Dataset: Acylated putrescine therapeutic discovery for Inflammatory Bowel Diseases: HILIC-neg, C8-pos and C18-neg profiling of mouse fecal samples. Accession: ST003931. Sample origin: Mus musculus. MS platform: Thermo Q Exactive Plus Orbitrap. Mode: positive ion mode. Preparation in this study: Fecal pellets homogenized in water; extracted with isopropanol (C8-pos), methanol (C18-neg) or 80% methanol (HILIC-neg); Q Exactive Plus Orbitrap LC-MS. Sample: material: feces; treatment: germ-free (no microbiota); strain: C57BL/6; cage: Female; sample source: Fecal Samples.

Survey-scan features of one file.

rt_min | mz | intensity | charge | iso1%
6.51 | 593.597 | 3.7e5 | 1 | 45
6.51 | 767.213 | 3.1e5 | - | -
6.52 | 396.394 | 1.7e6 | 1 | 28
6.52 | 778.631 | 1.2e6 | 1 | 57
6.52 | 644.469 | 7.4e5 | - | -
6.52 | 629.794 | 6.0e5 | - | -
6.52 | 383.399 | 3.0e5 | - | -
6.52 | 683.487 | 4.4e5 | - | -
6.52 | 453.370 | 5.7e5 | - | -
6.52 | 753.564 | 5.4e5 | - | -
6.53 | 747.666 | 1.2e6 | - | -
6.53 | 463.339 | 7.9e5 | - | -
6.53 | 458.384 | 5.3e5 | 1 | 46
6.53 | 668.475 | 4.2e5 | 3 | 140
6.53 | 766.879 | 4.1e5 | - | -
6.53 | 752.204 | 3.6e5 | - | -
6.54 | 413.377 | 8.2e5 | 1 | 35
6.54 | 448.415 | 7.4e5 | 1 | 30
6.54 | 615.788 | 4.4e5 | - | -
6.54 | 654.470 | 3.3e5 | - | -
6.54 | 600.444 | 6.0e5 | 3 | 90
6.54 | 615.118 | 5.7e5 | - | -
6.54 | 418.389 | 5.2e5 | 1 | 25
6.54 | 579.668 | 4.0e5 | - | -
6.54 | 748.670 | 3.9e5 | - | -
6.55 | 683.152 | 5.3e5 | 1 | 26
6.55 | 370.339 | 5.1e5 | - | -
6.55 | 891.648 | 3.3e5 | 2 | 88
6.55 | 425.302 | 6.1e5 | 1 | 22
6.55 | 712.412 | 3.1e5 | - | -
6.56 | 923.750 | 1.1e6 | - | -
6.56 | 653.800 | 4.9e5 | 1 | 29
6.56 | 428.351 | 4.6e5 | 1 | 35
6.56 | 971.751 | 5.3e5 | 1 | 68
6.57 | 922.746 | 1.7e6 | - | -
6.57 | 924.753 | 3.5e5 | - | -
6.57 | 639.460 | 5.6e5 | 3 | 70
6.57 | 477.368 | 5.5e5 | 1 | 38
6.57 | 585.768 | 5.1e5 | - | -
6.57 | 624.784 | 4.8e5 | - | -
6.57 | 722.854 | 4.7e5 | 3 | 71
6.57 | 799.497 | 4.4e5 | 1 | 26
6.57 | 751.869 | 3.2e5 | - | -
6.58 | 654.134 | 5.7e5 | - | -
6.58 | 737.193 | 3.7e5 | 3 | 112
6.58 | 602.390 | 3.2e5 | 1 | 44
6.59 | 798.494 | 8.7e5 | - | -
6.59 | 281.247 | 7.2e5 | 1 | 18
6.59 | 586.103 | 4.8e5 | - | -
6.59 | 639.125 | 4.7e5 | - | -
6.59 | 520.377 | 3.3e5 | - | -
6.59 | 323.294 | 1.8e6 | 1 | 22
6.59 | 340.321 | 1.5e6 | 1 | 23
6.59 | 601.386 | 8.7e5 | - | -
6.59 | 263.237 | 7.2e5 | - | -
6.59 | 582.463 | 6.0e5 | - | -
6.59 | 345.276 | 5.4e5 | 1 | 26
6.59 | 609.775 | 4.3e5 | - | -
6.59 | 722.519 | 3.8e5 | 1 | 51
6.59 | 708.513 | 3.3e5 | 3 | 74
6.59 | 610.445 | 3.1e5 | - | -
6.60 | 450.357 | 1.3e6 | - | -
6.60 | 707.843 | 4.6e5 | 1 | 54
6.60 | 848.124 | 3.3e5 | - | -
6.60 | 693.503 | 5.4e5 | - | -
6.60 | 825.609 | 3.6e5 | - | -
6.61 | 427.357 | 1.5e6 | 1 | 22
6.61 | 457.271 | 3.4e5 | - | -
6.61 | 411.325 | 1.0e6 | 1 | 32
6.61 | 708.178 | 4.8e5 | - | -
6.62 | 610.109 | 4.8e5 | - | -
6.62 | 847.621 | 3.2e5 | - | -
6.62 | 410.317 | 7.3e5 | - | -
6.63 | 395.367 | 9.9e5 | 1 | 33
6.63 | 409.311 | 3.8e5 | - | -
6.64 | 593.460 | 9.6e5 | - | -
6.64 | 803.596 | 5.3e5 | - | -
6.64 | 595.434 | 4.8e5 | - | -
6.64 | 433.308 | 4.6e5 | - | -
6.64 | 556.418 | 4.3e5 | 3 | 88
6.64 | 810.494 | 4.2e5 | 1 | 64
6.64 | 934.746 | 3.7e5 | 1 | 55
6.64 | 693.168 | 4.8e5 | - | -
6.64 | 571.093 | 3.9e5 | - | -
6.64 | 613.386 | 3.6e5 | 1 | 40
6.65 | 580.759 | 3.3e5 | - | -
6.65 | 678.492 | 5.8e5 | 3 | 109
6.65 | 595.099 | 4.5e5 | - | -
6.65 | 826.111 | 3.6e5 | - | -
6.65 | 693.838 | 3.2e5 | - | -
6.66 | 679.162 | 4.1e5 | - | -
6.67 | 429.372 | 1.6e6 | 1 | 30
6.67 | 804.097 | 4.3e5 | - | -
6.67 | 541.742 | 4.0e5 | 3 | 77
6.68 | 451.355 | 6.6e5 | 1 | 38
6.68 | 585.430 | 5.1e5 | 1 | 55
6.68 | 425.339 | 1.6e6 | 1 | 30
6.68 | 385.346 | 6.0e5 | 1 | 33
6.68 | 527.401 | 5.1e5 | 3 | 64
6.68 | 771.551 | 3.1e5 | - | -
6.68 | 688.158 | 3.0e5 | - | -
6.68 | 663.817 | 6.6e5 | 3 | 103
6.69 | 781.583 | 1.2e6 | 2 | 86
6.69 | 649.476 | 6.9e5 | - | -
6.69 | 649.810 | 3.9e5 | 3 | 61
6.70 | 527.067 | 6.0e5 | - | -
6.70 | 702.834 | 3.0e5 | 3 | 76
6.71 | 350.341 | 9.3e5 | 1 | 26
6.71 | 649.142 | 6.1e5 | - | -
6.71 | 782.586 | 5.4e5 | - | -
6.72 | 634.467 | 7.2e5 | 3 | 93
6.73 | 673.483 | 3.7e5 | - | -
6.73 | 635.135 | 4.1e5 | - | -
6.74 | 393.315 | 1.3e6 | 1 | 30
6.74 | 605.116 | 6.0e5 | - | -
6.74 | 311.294 | 4.4e5 | 1 | 22
6.74 | 620.459 | 4.2e5 | - | -
6.74 | 673.148 | 3.9e5 | - | -
6.75 | 450.430 | 1.5e6 | 1 | 33
6.75 | 580.434 | 7.0e5 | - | -
6.75 | 619.791 | 6.5e5 | 3 | 106
6.75 | 591.417 | 6.0e5 | 1 | 51
6.75 | 756.541 | 3.8e5 | 3 | 102
6.75 | 741.866 | 3.7e5 | 3 | 107
6.75 | 598.433 | 3.5e5 | - | -
6.75 | 898.656 | 3.3e5 | 2 | 87
6.76 | 590.775 | 5.5e5 | - | -
6.76 | 658.472 | 4.0e5 | 3 | 126
6.76 | 561.159 | 3.3e5 | 2 | 38
6.77 | 582.473 | 7.7e5 | 1 | 43
6.77 | 605.450 | 5.9e5 | 3 | 59
6.78 | 643.797 | 4.0e5 | - | -
6.78 | 550.153 | 3.1e5 | - | -
6.78 | 590.441 | 6.3e5 | - | -
6.79 | 624.445 | 8.1e5 | 1 | 42
6.79 | 712.515 | 5.4e5 | 3 | 109
6.79 | 727.191 | 4.8e5 | 3 | 110
6.79 | 644.132 | 4.2e5 | - | -
6.79 | 629.122 | 4.2e5 | 3 | 95
6.80 | 614.781 | 4.0e5 | - | -
6.80 | 591.109 | 3.3e5 | - | -
6.81 | 854.631 | 4.7e5 | - | -
6.81 | 596.479 | 1.5e6 | - | -
6.81 | 936.762 | 8.2e5 | 1 | 64
6.81 | 575.765 | 5.9e5 | 1 | 35
6.81 | 654.457 | 5.9e5 | 1 | 30
6.81 | 877.144 | 3.2e5 | 2 | 60
6.81 | 569.432 | 1.5e6 | 1 | 31
6.81 | 586.429 | 3.1e5 | - | -
6.82 | 425.341 | 1.2e6 | - | -
6.82 | 567.420 | 1.1e6 | - | -
6.82 | 424.333 | 8.7e5 | - | -
6.82 | 352.357 | 5.5e5 | 1 | 30
6.82 | 698.508 | 4.8e5 | - | -
6.82 | 855.132 | 4.8e5 | 2 | 56
6.82 | 608.488 | 7.7e5 | - | -
6.82 | 697.840 | 7.4e5 | - | -
6.82 | 667.415 | 6.4e5 | 1 | 37
6.82 | 602.436 | 4.0e5 | - | -
6.82 | 876.643 | 3.3e5 | - | -
6.83 | 812.510 | 1.6e6 | 1 | 56
6.83 | 653.453 | 1.3e6 | - | -
6.83 | 661.398 | 6.3e5 | - | -
6.83 | 729.386 | 3.8e5 | 1 | 39
6.83 | 585.431 | 7.7e5 | - | -
6.83 | 423.325 | 7.6e5 | - | -
6.83 | 576.099 | 7.0e5 | - | -
6.83 | 576.434 | 3.5e5 | - | -
6.83 | 635.450 | 3.3e5 | 1 | 61
6.84 | 472.399 | 9.8e5 | 1 | 28
6.84 | 669.158 | 5.1e5 | - | -
6.84 | 614.447 | 4.2e5 | - | -
6.84 | 477.355 | 1.1e6 | 1 | 33
6.84 | 683.499 | 7.4e5 | - | -
6.85 | 615.402 | 1.7e6 | 1 | 35
6.85 | 455.313 | 1.3e6 | 1 | 33
6.85 | 668.823 | 9.0e5 | - | -
6.85 | 698.174 | 7.1e5 | - | -
6.85 | 464.373 | 5.5e5 | 1 | 33
6.85 | 599.772 | 4.1e5 | 1 | 26
6.85 | 426.345 | 3.9e5 | - | -
6.85 | 619.696 | 3.4e5 | 2 | 42
6.85 | 609.492 | 3.1e5 | - | -
6.85 | 561.089 | 5.6e5 | 3 | 88
6.85 | 810.604 | 1.4e6 | 2 | 91
6.85 | 657.433 | 5.6e5 | 1 | 51
6.85 | 832.617 | 5.2e5 | 2 | 114
6.85 | 683.833 | 4.9e5 | - | -
6.85 | 608.438 | 3.4e5 | 2 | 72
6.85 | 528.140 | 3.2e5 | - | -
6.86 | 683.164 | 7.0e5 | 1 | 38
6.86 | 600.106 | 3.4e5 | - | -
6.86 | 546.748 | 8.8e5 | 3 | 56
6.87 | 668.489 | 8.8e5 | - | -
6.87 | 413.377 | 6.5e5 | 1 | 31
6.87 | 597.682 | 3.4e5 | - | -
6.88 | 546.415 | 9.7e5 | 1 | 26
6.88 | 586.676 | 3.4e5 | - | -
6.88 | 453.370 | 9.8e5 | 1 | 31
6.88 | 811.607 | 6.1e5 | - | -
